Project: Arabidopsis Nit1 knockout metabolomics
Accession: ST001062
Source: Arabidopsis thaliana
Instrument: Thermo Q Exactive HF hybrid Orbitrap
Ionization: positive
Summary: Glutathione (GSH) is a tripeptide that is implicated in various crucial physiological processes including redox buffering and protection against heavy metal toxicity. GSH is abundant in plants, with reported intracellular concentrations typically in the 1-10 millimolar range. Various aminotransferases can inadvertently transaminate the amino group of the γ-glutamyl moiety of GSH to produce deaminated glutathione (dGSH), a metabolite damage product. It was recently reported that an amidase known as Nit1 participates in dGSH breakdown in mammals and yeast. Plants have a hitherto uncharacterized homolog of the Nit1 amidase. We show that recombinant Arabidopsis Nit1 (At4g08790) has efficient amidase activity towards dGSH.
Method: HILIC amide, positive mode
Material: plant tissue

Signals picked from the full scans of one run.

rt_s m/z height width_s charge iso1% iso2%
413 182.0580 1.5e6 3 1 9 -
413 79.9898 1.2e6 9 - - -
413 208.0138 1.2e6 3 - - -
413 126.9208 1.0e6 7 - - -
413 184.0195 1.0e6 12 - - -
413 86.0965 8.3e5 4 - - -
414 556.0150 3.0e6 2 1 18 28
414 88.0758 2.4e6 3 - - -
414 518.0591 1.5e6 3 1 17 17
414 438.1022 7.3e5 3 1 16 -
414 400.1461 1.5e6 3 1 18 -
414 242.0613 1.3e6 3 - - -
414 238.0931 1.0e6 3 1 8 15
415 144.1020 1.1e6 5 1 10 -
415 307.0792 2.9e6 2 1 11 7
416 118.0653 1.7e6 13 - - -
417 74.0965 5.0e6 3 - - -
417 129.1387 1.1e6 13 - - -
417 113.1074 1.7e6 7 1 6 -
417 87.0918 8.3e5 12 - - -
417 214.0802 6.7e5 8 - - -
418 396.0552 6.8e5 3 1 14 10
418 146.0635 5.2e6 6 - - -
418 88.0758 4.8e6 5 - - -
418 118.0863 3.1e6 4 - - -
418 98.0966 7.2e5 3 - - -
418 268.0674 1.9e6 2 1 9 8
420 88.0758 4.7e6 2 - - -
420 147.0475 9.0e5 3 - - -
420 164.0741 8.5e5 3 - - -
420 150.0948 3.6e6 2 1 7 -
420 188.0507 1.2e6 2 - - -
421 119.0897 4.7e6 3 1 3 -
421 126.1368 2.0e6 3 - - -
421 130.0863 1.8e6 2 1 9 6
421 282.1780 1.3e6 2 - - -
421 128.1402 8.5e5 3 - - -
422 291.2344 1.9e6 2 - - -
422 163.1330 1.8e6 23 - - -
422 474.1612 1.3e6 2 1 22 -
422 72.0809 6.9e5 12 - - -
422 263.0531 1.3e6 3 - - -
422 102.1279 9.3e5 5 - - -
423 88.0758 4.9e6 2 - - -
423 214.1016 5.8e5 16 - - -
423 130.0500 1.2e6 5 - - -
424 86.0965 5.1e6 3 1 6 -
424 146.0635 5.1e6 7 - - -
424 208.0139 1.2e6 3 - - -
426 88.0758 5.1e6 3 - - -
426 260.0534 2.2e6 8 1 8 -
426 235.0571 1.1e6 4 1 8 -
426 102.1278 9.0e5 3 - - -
426 115.1231 7.3e5 13 1 8 -
426 188.1106 6.9e5 41 - - -
426 92.0370 5.6e5 6 - - -
426 90.0551 5.4e5 42 - - -
427 332.1343 1.1e6 5 1 18 -
427 412.1826 2.4e6 2 1 22 7
427 130.0500 1.3e6 6 - - -
427 492.1395 9.2e5 2 1 19 9
428 229.1549 2.8e6 5 1 10 -
428 139.9148 8.8e5 21 - - -
428 354.1185 6.2e5 4 1 19 -
428 113.1074 8.5e5 6 - - -
428 74.0601 5.4e5 19 - - -
429 129.1215 4.9e6 3 - - -
429 186.1603 4.1e6 3 1 10 -
429 115.1231 6.8e5 5 - - -
429 129.1215 4.4e6 3 - - -
429 335.0741 1.7e6 3 1 13 7
429 100.1122 6.9e5 19 1 11 -
430 88.0758 5.0e6 3 - - -
430 307.0793 5.8e5 2 - - -
430 180.0881 5.7e5 3 - - -
430 342.1412 1.4e6 3 1 11 -
431 118.0653 1.5e6 13 - - -
431 263.0530 3.6e6 3 1 8 7
431 146.0603 3.8e6 2 1 9 -
432 325.1396 2.7e6 3 1 16 -
432 308.1130 5.8e5 2 1 14 -
432 793.3299 5.4e5 2 1 43 -
433 576.2293 8.7e5 2 1 29 -
433 74.0965 4.8e6 6 - - -
433 386.1306 2.1e6 2 1 15 7
433 224.0776 1.8e6 2 1 6 9
433 113.1074 6.5e5 7 - - -
433 483.1141 5.4e5 2 - - -
435 130.0500 1.3e6 3 - - -
435 282.1200 4.7e6 2 1 11 -
435 118.0864 3.9e6 3 - - -
435 321.0950 2.5e6 4 1 11 7
435 338.1094 1.0e6 2 1 12 -
436 217.1185 6.7e5 2 1 10 -
436 214.0803 5.9e5 6 - - -
437 101.0421 1.5e6 1 1 15 13
437 176.0110 7.7e5 3 - - -
437 88.0758 5.3e6 13 - - -
437 92.0370 5.4e5 2 - - -
438 101.0421 4.2e6 2 1 5 4
438 158.0611 3.0e6 3 1 6 6
438 133.0319 2.4e6 2 - - -
438 174.0351 2.3e6 3 1 6 6
438 70.0653 2.0e6 2 1 3 -
438 439.2191 1.6e6 2 1 17 -
438 118.0686 1.3e6 2 1 9 -
438 123.0553 1.1e6 2 - - -
438 271.1511 7.9e5 2 - - -
438 115.1231 6.7e5 23 - - -
438 104.0530 5.5e5 2 - - -
438 214.1017 5.5e5 11 - - -
439 255.0978 4.6e6 3 1 10 -
439 123.0554 1.5e6 2 - - -
439 305.1210 8.6e5 4 - - -
439 250.1474 3.3e6 2 1 12 4
439 288.1047 1.2e6 2 - - -
440 304.0796 2.0e6 2 1 10 -
440 276.0596 5.7e5 2 - - -
441 307.0242 7.7e5 3 - - -
441 309.0407 5.9e5 3 - - -
441 329.0061 5.7e5 3 1 12 14
441 86.0601 2.4e6 2 1 5 -
441 404.1555 2.1e6 3 1 18 4
441 103.0867 2.1e6 2 1 5 -
442 74.0965 4.9e6 4 - - -
442 409.1109 1.8e6 3 1 19 -
442 263.0530 1.6e6 2 1 8 8
442 247.0790 1.1e6 2 1 7 -
442 432.1868 7.8e5 3 1 19 -
442 102.1278 7.5e5 8 - - -
442 181.0585 4.6e6 3 1 6 -
442 197.0325 1.7e6 3 1 7 -
442 86.0601 1.3e6 2 1 9 -
442 156.1133 5.8e5 32 - - -
443 141.0659 3.4e6 3 1 7 -
444 380.0779 1.6e6 3 1 15 10
444 364.1040 1.4e6 3 1 11 -
444 105.0370 5.0e6 2 1 4 5
445 221.0250 5.5e5 10 - - -
445 220.0301 5.4e5 11 - - -
446 350.0865 5.9e5 3 1 16 -
447 130.0500 1.6e6 13 - - -
447 74.0965 4.9e6 5 - - -
447 88.0758 4.9e6 5 - - -
447 162.0762 4.6e6 2 1 5 -
447 118.0652 1.4e6 3 - - -
447 244.0794 1.1e6 11 1 9 -
447 196.0234 1.1e6 9 - - -
447 194.1178 8.8e5 16 - - -
447 84.0445 8.2e5 35 - - -
447 249.0373 8.0e5 9 - - -
448 89.0710 2.3e6 2 1 2 -
448 72.0445 6.8e5 2 - - -
448 259.1477 8.2e5 34 - - -
449 319.1003 4.7e6 2 1 11 2
449 233.0634 1.4e6 8 1 8 -
449 286.1500 6.2e5 3 - - -
450 74.0965 4.7e6 4 - - -
450 100.1122 6.1e5 16 1 6 -
450 241.1548 5.2e6 14 1 14 -
450 233.0247 7.8e5 6 - - -
451 277.1220 1.3e6 3 1 10 -
451 323.0741 1.2e6 3 - - -
451 512.0096 1.1e6 3 1 20 -
451 339.0479 7.8e5 3 - - -
451 188.1282 6.0e5 5 - - -
451 147.0895 5.5e5 2 - - -
451 139.0391 5.5e5 3 - - -
451 346.1499 6.0e5 3 1 13 -
452 240.1266 3.3e6 3 1 9 4
452 469.0983 2.3e6 3 1 19 16
452 452.0716 1.9e6 3 1 16 10
452 474.0536 1.1e6 3 1 15 15
452 497.1294 1.1e6 3 1 16 10
452 490.0276 9.3e5 3 1 19 28
452 394.0968 8.7e5 3 1 16 -
452 142.0686 6.0e5 3 - - -
452 88.0758 4.9e6 2 - - -
452 160.1081 1.0e6 2 - - -
452 496.0356 7.6e5 5 - - -
453 399.0690 1.1e6 2 - - -
453 88.0758 4.8e6 2 - - -
453 291.1052 4.7e6 2 1 9 -
453 74.0965 4.7e6 11 - - -
453 203.2232 3.4e6 3 - - -
453 383.0951 3.1e6 2 1 16 -
453 98.0602 2.1e6 2 1 6 -
453 182.0816 1.0e6 2 1 10 -
453 144.9823 5.9e5 2 - - -
454 497.9938 2.5e6 2 1 14 17
454 217.0506 1.8e6 2 1 7 -
454 160.0792 1.8e6 48 1 8 -
454 236.1317 1.4e6 2 1 12 -
454 258.1138 1.2e6 2 - - -
454 210.1101 6.9e5 2 - - -
454 130.0863 2.3e6 2 - - -
455 70.0652 3.9e6 2 - - -
455 90.9767 1.8e6 1 - - -
455 72.0809 3.7e6 7 1 5 -
455 64.0160 3.0e6 2 - - -
456 362.0705 4.0e6 2 1 12 10
456 88.0758 3.5e6 3 - - -
456 162.0503 1.7e6 2 - - -
456 119.0897 9.6e5 9 - - -
456 64.0160 5.1e6 2 - - -
456 160.0346 4.2e6 3 - - -
456 226.9516 3.6e6 3 - - -
456 550.0075 2.6e6 2 1 14 11
456 158.9642 1.4e6 3 - - -
456 348.0547 9.7e5 2 - - -
456 617.9946 8.8e5 2 - - -
456 242.9855 8.2e5 3 - - -
456 184.0404 6.7e5 3 - - -
456 187.1133 3.7e6 3 1 6 -
456 221.0035 2.2e6 4 1 10 -
456 468.0043 1.8e6 5 - - -
456 177.1561 1.8e6 2 - - -
456 168.0455 1.4e6 7 - - -
457 236.0717 2.8e6 4 - - -
457 446.0221 9.4e5 6 - - -
457 218.0282 9.1e5 5 - - -
457 366.0654 8.5e5 6 - - -
457 148.0428 5.6e5 9 - - -
457 130.0864 4.2e6 3 - - -
457 138.0527 2.7e6 3 - - -
457 114.0374 1.4e6 6 - - -
457 130.0322 1.2e6 6 - - -
457 182.0788 6.9e5 3 - - -
458 154.1678 1.9e6 5 - - -
458 342.1762 1.5e6 7 1 17 -
458 441.0682 7.9e5 6 - - -
458 156.1713 5.4e5 5 - - -
458 276.0031 2.4e6 6 - - -
458 217.0507 1.4e6 4 - - -
458 696.1777 8.8e5 7 1 39 15
458 424.0402 6.9e5 6 - - -
458 210.1103 6.0e5 2 - - -
458 344.0836 2.7e6 6 - - -
458 182.0305 2.3e6 7 1 5 6
458 215.1392 2.0e6 7 - - -
458 162.0406 1.9e6 5 - - -
458 316.1605 1.3e6 4 - - -
458 257.0634 1.2e6 4 - - -
458 128.0529 1.0e6 5 - - -
458 87.0264 8.1e5 6 - - -
458 162.1125 7.8e5 5 - - -
458 210.0375 6.2e5 2 - - -
458 172.0969 5.7e5 3 - - -
458 483.1136 5.5e5 4 - - -
459 347.1317 3.2e6 3 - - -
459 240.0504 1.9e6 7 - - -
459 218.1024 1.4e6 4 - - -
459 308.1221 1.3e6 3 - - -
459 87.0442 1.3e6 4 - - -
459 81.0231 1.3e6 5 - - -
459 86.0601 1.1e6 4 - - -
459 364.0860 1.1e6 3 - - -
459 117.0678 9.6e5 4 - - -
459 160.0969 3.6e6 4 1 9 -
459 81.0216 2.0e6 5 - - -
459 212.0531 1.6e6 3 - - -
459 240.0844 1.5e6 3 - - -
460 229.0322 1.4e6 2 - - -
460 198.0974 1.1e6 4 - - -
460 466.0463 9.8e5 3 - - -
460 298.1150 9.7e5 3 - - -
460 175.1405 8.2e5 3 - - -
460 342.1045 7.5e5 2 - - -
460 246.0974 7.4e5 2 - - -
460 88.0758 4.9e6 4 - - -
460 227.1392 2.3e6 5 1 15 -
460 337.0900 1.3e6 3 1 18 -
460 66.1157 1.1e6 2 - - -
460 154.1557 1.0e6 3 - - -
460 111.0918 6.1e5 14 - - -
461 163.1330 2.2e6 28 - - -
461 118.0652 1.9e6 9 - - -
461 263.0741 1.5e6 4 - - -
461 102.0551 9.7e5 9 - - -
461 272.1342 9.2e5 3 - - -
461 255.1077 6.4e5 3 - - -
461 256.0819 3.2e6 4 1 12 -
461 102.1279 1.2e6 8 - - -
461 260.1151 1.1e6 2 - - -
461 113.1074 8.5e5 20 - - -
461 124.0395 8.0e5 4 - - -
461 163.0901 6.0e5 42 - - -
461 302.1350 5.9e5 4 - - -
461 115.1231 5.8e5 35 - - -
462 300.1657 3.0e6 3 1 10 -
462 228.1080 1.2e6 4 1 5 -
462 247.1002 9.1e5 3 - - -
462 100.1122 8.2e5 29 - - -
462 427.1635 5.5e5 2 - - -
462 249.0373 3.5e6 4 1 8 9
462 143.0817 9.3e5 3 - - -
462 214.1019 8.0e5 17 - - -
462 259.1477 7.3e5 18 - - -
463 134.0813 4.7e6 2 - - -
463 175.1079 2.3e6 3 1 7 -
463 187.0790 5.6e5 6 - - -
464 325.1397 2.9e6 2 1 13 -
464 135.0475 2.1e6 2 - - -
464 647.1581 2.1e6 2 1 22 9
464 474.0329 1.6e6 2 1 12 19
464 458.0587 1.2e6 2 - - -
464 356.1200 8.4e5 2 1 26 -
464 524.1379 7.0e5 2 1 29 -
464 384.1154 6.5e5 3 - - -
464 118.0653 1.9e6 7 - - -
464 341.0847 6.6e5 2 - - -
465 118.0864 3.4e6 10 - - -
465 203.0528 2.6e6 2 1 8 -
465 333.1160 1.2e6 3 1 11 -
465 205.1185 1.2e6 2 1 10 -
465 219.0268 1.1e6 3 - - -
465 213.1238 6.3e5 7 1 20 -
465 349.0901 6.1e5 4 - - -
465 87.0918 5.9e5 19 - - -
466 84.0445 9.6e5 2 - - -
466 445.0272 8.9e5 2 - - -
466 461.0013 8.8e5 2 1 14 19
466 148.0249 5.4e5 3 - - -
466 240.1709 7.8e5 2 - - -
467 400.1468 6.9e5 3 1 17 -
468 122.0813 4.5e6 2 1 5 -
468 231.1706 1.2e6 3 1 11 -
468 245.0060 7.5e5 3 - - -
468 334.1878 5.8e5 2 1 15 -
468 229.0322 1.2e6 4 1 7 -
468 220.1182 1.2e6 2 1 11 -
468 337.0898 8.4e5 3 1 12 -
469 321.1159 1.5e6 3 1 12 -
469 187.1079 1.0e6 2 - - -
469 84.0445 9.2e5 4 1 9 -
469 382.1724 1.2e6 3 1 19 -
470 116.0707 2.6e6 7 - - -
470 214.0997 5.9e5 18 - - -
470 308.0535 5.9e5 3 1 10 -
470 67.5228 1.0e6 3 - - -
470 323.1638 9.8e5 3 1 13 -
470 235.1113 9.3e5 3 1 6 -
470 292.0795 7.2e5 2 1 18 -
470 67.5240 6.2e5 3 - - -
471 437.1494 2.1e6 2 1 19 -
471 261.1084 1.4e6 3 1 14 -
471 102.1279 1.1e6 7 - - -
471 129.0369 8.3e5 52 - - -
471 243.1818 6.2e5 2 - - -
471 459.1313 5.7e5 2 1 20 -
471 92.0370 5.5e5 4 - - -
472 222.1161 3.3e6 3 1 11 5
472 163.1330 2.2e6 10 - - -
472 314.1825 1.5e6 3 1 14 -
473 74.0965 4.4e6 3 - - -
473 169.0973 2.0e6 6 1 9 -
473 191.1215 1.3e6 17 - - -
473 484.1429 1.2e6 2 1 22 -
473 355.1139 1.2e6 2 - - -
473 300.1081 8.7e5 2 - - -
473 138.0551 7.8e5 2 - - -
473 377.0958 7.6e5 2 1 13 -
473 233.1862 6.8e5 15 1 15 -
473 464.2872 2.8e6 2 1 25 4
473 244.1658 1.3e6 2 1 10 -
473 431.1850 6.8e5 4 1 20 -
473 500.1170 6.5e5 2 1 22 -
474 292.2022 1.5e6 6 1 18 -
474 220.1181 1.6e6 2 1 8 -
474 200.1032 5.5e5 2 - - -
475 204.0869 9.3e5 3 1 8 -
475 248.1131 4.0e6 2 1 10 -
475 230.1026 1.5e6 2 - - -
476 90.0551 3.8e6 1 - - -
476 234.1088 1.2e6 3 - - -
476 180.0691 1.1e6 4 1 7 4
476 321.1162 5.9e5 2 - - -
476 161.0922 3.8e6 4 1 7 -
476 214.0803 8.6e5 8 - - -
476 88.0758 5.0e6 2 - - -
477 269.1841 4.8e6 2 1 7 -
477 74.0965 4.3e6 4 - - -
477 118.0652 2.1e6 11 - - -
477 110.0272 5.7e5 3 - - -
477 189.1235 3.7e6 3 1 7 -
477 136.0927 2.8e6 3 - - -
477 323.1241 1.9e6 2 1 15 -
477 258.1451 9.7e5 3 - - -
477 212.1031 5.9e5 2 - - -
478 252.1444 4.5e6 3 1 12 -
478 144.0656 1.9e6 3 1 5 -
478 86.0602 1.6e6 3 - - -
478 206.0848 1.0e6 2 - - -
478 286.1765 8.3e5 3 1 9 -
478 235.1113 7.0e5 3 - - -
479 648.1421 3.6e6 5 1 34 13
479 116.0707 2.5e6 14 - - -
479 303.1377 8.0e5 3 - - -
479 351.1266 6.4e5 3 - - -
479 365.1825 5.6e5 3 - - -
